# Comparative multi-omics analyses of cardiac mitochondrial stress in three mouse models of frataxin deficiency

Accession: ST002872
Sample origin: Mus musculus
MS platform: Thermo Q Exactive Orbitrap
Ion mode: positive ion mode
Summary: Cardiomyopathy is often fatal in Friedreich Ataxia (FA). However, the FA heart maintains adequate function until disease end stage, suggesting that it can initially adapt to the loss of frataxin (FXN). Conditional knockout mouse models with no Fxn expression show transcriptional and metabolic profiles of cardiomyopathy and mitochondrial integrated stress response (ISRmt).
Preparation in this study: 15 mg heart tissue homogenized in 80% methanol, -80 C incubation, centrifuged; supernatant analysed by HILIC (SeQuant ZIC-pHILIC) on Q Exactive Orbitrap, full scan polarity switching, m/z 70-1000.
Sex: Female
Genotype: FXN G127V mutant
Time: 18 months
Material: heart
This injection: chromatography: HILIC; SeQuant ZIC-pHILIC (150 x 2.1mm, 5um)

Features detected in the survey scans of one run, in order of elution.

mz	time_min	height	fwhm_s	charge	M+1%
102.034	8.46	6.9e4	5	-	-
167.055	8.46	5.9e4	100	-	-
241.079	8.46	5.7e4	10	-	-
148.114	8.46	5.4e4	16	-	-
170.082	8.46	4.9e4	19	-	-
123.040	8.46	4.4e4	25	-	-
198.061	8.46	4.4e4	11	-	-
180.066	8.46	4.1e4	76	-	-
318.024	8.46	3.9e4	10	-	-
141.005	8.46	3.6e4	90	-	-
127.062	8.46	3.0e4	9	-	-
157.061	8.46	2.6e4	12	-	-
98.975	8.48	7.8e4	87	-	-
158.013	8.48	5.9e4	92	-	-
242.062	8.48	5.2e4	10	-	-
182.093	8.48	5.0e4	15	-	-
174.076	8.48	3.5e4	72	-	-
259.190	8.48	3.3e4	63	-	-
178.036	8.48	3.0e4	7	-	-
258.040	8.50	9.4e4	12	-	-
179.054	8.50	5.8e4	36	-	-
224.051	8.50	5.3e4	21	-	-
185.059	8.50	4.2e4	41	-	-
268.980	8.50	3.8e4	19	-	-
244.129	8.50	3.5e4	11	-	-
198.010	8.50	3.2e4	17	-	-
378.032	8.50	2.7e4	9	-	-
261.088	8.52	1.6e5	10	-	-
104.112	8.52	1.1e5	16	-	-
262.128	8.52	8.1e4	15	-	-
283.070	8.52	4.6e4	7	-	-
196.035	8.52	4.4e4	26	-	-
211.050	8.52	3.4e4	17	-	-
118.065	8.52	2.7e4	10	-	-
170.118	8.52	2.6e4	10	-	-
184.046	8.54	2.0e5	128	-	-
280.139	8.54	1.7e5	16	1	19
224.088	8.54	1.1e5	45	-	-
270.202	8.54	7.8e4	10	-	-
229.177	8.54	7.5e4	11	-	-
328.161	8.54	6.1e4	14	-	-
318.079	8.54	5.3e4	11	-	-
267.137	8.54	4.6e4	12	-	-
325.019	8.54	4.4e4	17	-	-
104.114	8.54	4.4e4	14	-	-
243.184	8.54	4.1e4	11	-	-
342.976	8.54	3.4e4	9	-	-
229.245	8.54	3.3e4	15	-	-
218.154	8.54	3.2e4	14	-	-
151.050	8.54	3.1e4	32	-	-
196.004	8.54	2.9e4	19	-	-
206.992	8.54	2.9e4	24	-	-
317.085	8.54	2.8e4	12	-	-
191.082	8.54	2.8e4	56	-	-
231.171	8.54	2.6e4	14	-	-
104.103	8.56	2.7e5	12	-	-
104.110	8.56	1.8e5	16	-	-
164.074	8.56	7.1e4	12	-	-
269.044	8.56	5.3e4	15	-	-
104.113	8.56	4.5e4	14	-	-
181.015	8.56	4.3e4	37	-	-
294.001	8.56	4.1e4	12	-	-
103.131	8.56	3.7e4	91	-	-
128.046	8.56	3.2e4	10	-	-
295.045	8.56	3.1e4	11	-	-
251.044	8.56	2.9e4	7	-	-
202.108	8.56	2.7e4	12	-	-
98.060	8.56	2.5e4	82	-	-
104.992	8.58	1.6e5	92	-	-
183.025	8.58	7.3e4	93	-	-
181.020	8.58	6.4e4	44	-	-
223.052	8.58	6.2e4	34	-	-
119.061	8.58	4.7e4	83	-	-
245.043	8.58	4.5e4	44	-	-
106.114	8.58	3.9e4	20	-	-
206.067	8.58	3.3e4	76	-	-
181.039	8.58	2.5e4	14	-	-
141.066	8.60	2.1e5	12	-	-
332.254	8.60	1.4e5	22	-	-
226.048	8.60	1.1e5	47	-	-
240.066	8.60	6.6e4	95	-	-
148.994	8.60	6.1e4	27	-	-
260.044	8.60	5.3e4	32	-	-
218.034	8.60	5.1e4	42	-	-
158.118	8.60	5.0e4	10	-	-
134.071	8.60	4.7e4	72	-	-
267.111	8.60	4.2e4	10	-	-
158.997	8.60	3.6e4	12	-	-
333.116	8.60	3.5e4	7	-	-
235.066	8.60	3.3e4	14	-	-
105.104	8.62	1.3e5	15	-	-
181.037	8.62	6.0e4	82	-	-
200.997	8.62	4.5e4	42	-	-
253.067	8.62	4.5e4	10	-	-
147.048	8.62	3.8e4	14	-	-
76.076	8.62	3.8e4	75	-	-
126.091	8.62	3.5e4	10	-	-
310.071	8.62	2.9e4	9	-	-
292.035	8.62	2.5e4	11	-	-
183.062	8.64	2.6e5	174	-	-
